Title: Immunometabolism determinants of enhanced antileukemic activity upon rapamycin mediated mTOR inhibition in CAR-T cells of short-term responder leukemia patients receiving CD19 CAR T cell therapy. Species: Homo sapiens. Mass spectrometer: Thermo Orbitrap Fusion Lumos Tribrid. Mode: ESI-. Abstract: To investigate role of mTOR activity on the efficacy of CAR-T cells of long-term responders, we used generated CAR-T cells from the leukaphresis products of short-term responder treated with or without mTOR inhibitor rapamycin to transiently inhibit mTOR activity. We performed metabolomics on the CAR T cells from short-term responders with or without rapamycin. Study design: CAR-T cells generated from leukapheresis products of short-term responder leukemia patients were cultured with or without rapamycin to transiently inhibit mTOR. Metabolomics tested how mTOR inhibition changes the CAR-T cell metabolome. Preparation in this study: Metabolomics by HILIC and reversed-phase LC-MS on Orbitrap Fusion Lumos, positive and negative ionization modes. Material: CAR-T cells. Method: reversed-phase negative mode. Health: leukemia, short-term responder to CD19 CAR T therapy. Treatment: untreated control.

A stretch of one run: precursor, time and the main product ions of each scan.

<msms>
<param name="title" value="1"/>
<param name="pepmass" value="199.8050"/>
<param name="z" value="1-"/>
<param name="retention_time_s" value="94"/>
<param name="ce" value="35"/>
<mz_values>78.9588 93.9089 96.9692 98.9563 99.9254 99.9564 109.9037 162.8387 164.8356</mz_values>
<intensity_values>0.104 0.141 0.102 0.059 0.054 0.052 0.090 1.000 0.937</intensity_values>
</msms>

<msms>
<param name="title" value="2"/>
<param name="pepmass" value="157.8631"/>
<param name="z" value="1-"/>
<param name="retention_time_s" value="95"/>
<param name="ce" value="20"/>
<mz_values>55.9711 122.8938 125.8728 157.8626</mz_values>
<intensity_values>0.040 0.170 1.000 0.690</intensity_values>
</msms>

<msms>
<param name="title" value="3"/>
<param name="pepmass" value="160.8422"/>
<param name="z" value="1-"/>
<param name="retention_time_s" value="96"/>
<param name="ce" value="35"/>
<mz_values>44.9978 59.0135 73.0292 89.0240 92.9277 160.8415</mz_values>
<intensity_values>0.478 0.326 0.333 0.458 1.000 0.936</intensity_values>
</msms>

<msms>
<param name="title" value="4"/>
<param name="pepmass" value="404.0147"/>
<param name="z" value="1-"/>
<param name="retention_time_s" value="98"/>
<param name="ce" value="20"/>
<mz_values>78.9587 346.0549 347.0581 368.0368 404.0134</mz_values>
<intensity_values>0.091 1.000 0.049 0.064 0.111</intensity_values>
</msms>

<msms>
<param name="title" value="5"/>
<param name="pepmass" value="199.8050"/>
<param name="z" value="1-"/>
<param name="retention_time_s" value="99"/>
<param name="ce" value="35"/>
<mz_values>93.9089 109.9034 115.9512 162.8389 164.8358 199.8048</mz_values>
<intensity_values>0.118 0.055 0.042 1.000 0.935 0.044</intensity_values>
</msms>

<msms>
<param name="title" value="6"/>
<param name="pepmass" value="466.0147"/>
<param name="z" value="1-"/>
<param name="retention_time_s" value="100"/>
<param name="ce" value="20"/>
<mz_values>78.9589 198.9175 346.0551 347.0581</mz_values>
<intensity_values>0.046 0.471 1.000 0.061</intensity_values>
</msms>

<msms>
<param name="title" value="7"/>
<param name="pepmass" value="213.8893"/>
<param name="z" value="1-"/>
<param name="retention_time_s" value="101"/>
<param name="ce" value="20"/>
<mz_values>125.8728</mz_values>
<intensity_values>1.000</intensity_values>
</msms>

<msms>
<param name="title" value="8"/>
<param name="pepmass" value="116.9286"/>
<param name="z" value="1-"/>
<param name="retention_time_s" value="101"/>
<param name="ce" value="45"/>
<mz_values>99.9254 116.9281</mz_values>
<intensity_values>1.000 0.061</intensity_values>
</msms>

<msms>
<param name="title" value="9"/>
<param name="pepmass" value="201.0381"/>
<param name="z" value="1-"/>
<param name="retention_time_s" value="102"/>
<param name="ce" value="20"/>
<mz_values>89.0241</mz_values>
<intensity_values>1.000</intensity_values>
</msms>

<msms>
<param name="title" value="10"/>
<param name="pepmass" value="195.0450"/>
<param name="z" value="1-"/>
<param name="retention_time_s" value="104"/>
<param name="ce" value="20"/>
<mz_values>60.0532 61.0595 87.0419 88.0149 88.0482 89.0212 89.0544 90.0274 96.9695 112.0149 113.0211 114.0274 132.0379 160.8419 195.0445</mz_values>
<intensity_values>0.089 0.059 0.151 0.334 0.439 0.657 0.184 0.126 0.045 0.431 1.000 0.691 0.077 0.061 0.095</intensity_values>
</msms>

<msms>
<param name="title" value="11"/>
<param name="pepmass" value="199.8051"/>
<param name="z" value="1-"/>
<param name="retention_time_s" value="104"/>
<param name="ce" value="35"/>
<mz_values>99.9256 162.8388 164.8358</mz_values>
<intensity_values>0.047 1.000 0.801</intensity_values>
</msms>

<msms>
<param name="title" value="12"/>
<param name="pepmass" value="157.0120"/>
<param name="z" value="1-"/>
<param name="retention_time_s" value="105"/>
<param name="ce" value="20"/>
<mz_values>89.0241 96.9693</mz_values>
<intensity_values>1.000 0.040</intensity_values>
</msms>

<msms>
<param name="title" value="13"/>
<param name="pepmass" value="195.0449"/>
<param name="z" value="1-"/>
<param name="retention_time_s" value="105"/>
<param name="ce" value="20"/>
<mz_values>60.0531 61.0564 61.0593 87.0417 88.0147 88.0451 88.0480 89.0181 89.0210 89.0513 89.0544 90.0243 90.0274 90.0576 91.0306 112.0146 113.0180 113.0214 114.0243 115.0305 124.1215 133.0412 160.8416</mz_values>
<intensity_values>0.058 0.053 0.042 0.077 0.228 0.127 0.223 0.177 0.419 0.374 0.082 0.411 0.067 0.154 0.074 0.100 0.352 0.122 1.000 0.681 0.086 0.076 0.218</intensity_values>
</msms>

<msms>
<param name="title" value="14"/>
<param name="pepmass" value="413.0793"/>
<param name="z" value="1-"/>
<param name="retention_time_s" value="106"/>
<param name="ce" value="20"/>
<mz_values>195.0444</mz_values>
<intensity_values>1.000</intensity_values>
</msms>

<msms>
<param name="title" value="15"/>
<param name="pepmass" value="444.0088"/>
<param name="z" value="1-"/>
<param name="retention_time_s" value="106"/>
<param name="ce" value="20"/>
<mz_values>133.9969 159.9762 178.0533 187.9710 203.9658 204.9735 206.0148 221.9765 222.0430 265.9661 266.0326 292.0121 310.0228 337.9842</mz_values>
<intensity_values>0.046 0.142 0.273 0.107 0.601 0.128 0.090 0.065 0.216 0.046 1.000 0.219 0.092 0.049</intensity_values>
</msms>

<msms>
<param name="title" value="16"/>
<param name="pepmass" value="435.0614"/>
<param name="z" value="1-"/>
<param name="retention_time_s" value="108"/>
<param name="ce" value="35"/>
<mz_values>88.0480 89.0210 112.0147 113.0210 114.0272 195.0443 212.9817 213.0150 223.0134 241.0101 256.9718</mz_values>
<intensity_values>0.041 0.114 0.146 0.400 0.318 1.000 0.046 0.052 0.051 0.117 0.099</intensity_values>
</msms>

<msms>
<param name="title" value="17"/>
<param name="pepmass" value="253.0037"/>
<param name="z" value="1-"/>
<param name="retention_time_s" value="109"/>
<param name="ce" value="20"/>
<mz_values>88.0149 89.0210 112.0147 113.0210 114.0272 116.9282 132.0376 195.0444</mz_values>
<intensity_values>0.046 0.247 0.209 0.495 0.484 0.092 0.045 1.000</intensity_values>
</msms>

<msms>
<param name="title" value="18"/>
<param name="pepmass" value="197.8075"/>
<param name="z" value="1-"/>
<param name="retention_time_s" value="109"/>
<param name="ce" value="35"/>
<mz_values>60.0531 61.0594 78.9588 87.0418 88.0148 88.0480 89.0210 89.0543 90.0190 90.0244 90.0274 90.0523 91.0253 91.0586 91.9119 92.0315 97.9602 107.9068 112.0148 113.0210 113.9551 114.0189 114.0273 115.0253 116.0315 141.9500 160.8419 162.8388</mz_values>
<intensity_values>0.141 0.127 0.081 0.133 0.303 0.352 0.656 0.174 0.155 0.109 0.087 0.125 0.312 0.056 0.303 0.045 0.102 0.161 0.101 0.234 0.124 0.090 0.187 0.164 0.081 0.053 0.465 1.000</intensity_values>
</msms>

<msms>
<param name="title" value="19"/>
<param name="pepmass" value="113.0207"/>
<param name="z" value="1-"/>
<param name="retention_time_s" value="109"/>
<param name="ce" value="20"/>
<mz_values>68.9955</mz_values>
<intensity_values>1.000</intensity_values>
</msms>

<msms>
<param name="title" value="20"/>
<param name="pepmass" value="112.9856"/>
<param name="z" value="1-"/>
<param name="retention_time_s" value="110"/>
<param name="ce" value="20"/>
<mz_values>68.9955</mz_values>
<intensity_values>1.000</intensity_values>
</msms>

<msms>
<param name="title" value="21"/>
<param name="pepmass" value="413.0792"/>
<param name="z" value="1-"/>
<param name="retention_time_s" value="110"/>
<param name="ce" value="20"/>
<mz_values>195.0444</mz_values>
<intensity_values>1.000</intensity_values>
</msms>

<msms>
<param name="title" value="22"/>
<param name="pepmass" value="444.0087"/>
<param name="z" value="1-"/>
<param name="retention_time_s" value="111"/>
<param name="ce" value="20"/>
<mz_values>159.9761 178.0532 187.9709 203.9657 204.9734 206.0147 221.9765 222.0429 265.9659 266.0325 292.0121 310.0228 337.9844</mz_values>
<intensity_values>0.159 0.279 0.112 0.658 0.140 0.112 0.074 0.229 0.053 1.000 0.218 0.096 0.058</intensity_values>
</msms>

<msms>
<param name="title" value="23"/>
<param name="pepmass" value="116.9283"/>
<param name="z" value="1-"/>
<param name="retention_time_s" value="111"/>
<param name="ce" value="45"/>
<mz_values>99.9254 116.9281</mz_values>
<intensity_values>1.000 0.059</intensity_values>
</msms>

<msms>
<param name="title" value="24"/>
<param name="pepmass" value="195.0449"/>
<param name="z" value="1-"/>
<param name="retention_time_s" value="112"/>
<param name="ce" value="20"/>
<mz_values>60.0531 61.0594 87.0418 88.0148 88.0480 89.0210 89.0543 90.0273 112.0147 113.0210 114.0272 132.0378 195.0445</mz_values>
<intensity_values>0.089 0.058 0.152 0.338 0.431 0.642 0.176 0.125 0.418 1.000 0.670 0.075 0.097</intensity_values>
</msms>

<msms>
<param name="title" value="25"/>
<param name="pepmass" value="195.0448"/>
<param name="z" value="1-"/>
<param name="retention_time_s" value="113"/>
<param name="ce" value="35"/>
<mz_values>60.0531 78.9587 88.0148 88.0451 88.0481 89.0182 89.0211 89.0514 90.0244 90.0577 113.0180 113.0213 114.0244 115.0306 160.8418</mz_values>
<intensity_values>0.053 0.071 0.110 0.054 0.086 0.098 0.235 0.165 0.231 0.073 0.055 0.043 0.182 0.141 1.000</intensity_values>
</msms>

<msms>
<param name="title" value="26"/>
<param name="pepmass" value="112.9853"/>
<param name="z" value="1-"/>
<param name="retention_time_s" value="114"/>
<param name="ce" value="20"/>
<mz_values>68.9954</mz_values>
<intensity_values>1.000</intensity_values>
</msms>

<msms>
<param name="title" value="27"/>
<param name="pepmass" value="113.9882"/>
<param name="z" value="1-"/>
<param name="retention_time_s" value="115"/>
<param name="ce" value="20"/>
<mz_values>68.9955 69.9988 113.9886</mz_values>
<intensity_values>1.000 0.958 0.068</intensity_values>
</msms>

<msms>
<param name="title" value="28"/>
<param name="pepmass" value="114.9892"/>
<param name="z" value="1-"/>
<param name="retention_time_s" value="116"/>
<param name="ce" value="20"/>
<mz_values>68.9955</mz_values>
<intensity_values>1.000</intensity_values>
</msms>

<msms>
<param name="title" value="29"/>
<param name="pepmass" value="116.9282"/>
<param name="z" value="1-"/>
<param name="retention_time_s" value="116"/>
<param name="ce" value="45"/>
<mz_values>99.9254 116.9281</mz_values>
<intensity_values>1.000 0.060</intensity_values>
</msms>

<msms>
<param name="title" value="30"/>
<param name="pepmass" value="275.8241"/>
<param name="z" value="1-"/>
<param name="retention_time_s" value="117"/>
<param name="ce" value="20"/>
<mz_values>68.9955 112.9853 181.8372 275.8238</mz_values>
<intensity_values>0.056 0.493 1.000 0.074</intensity_values>
</msms>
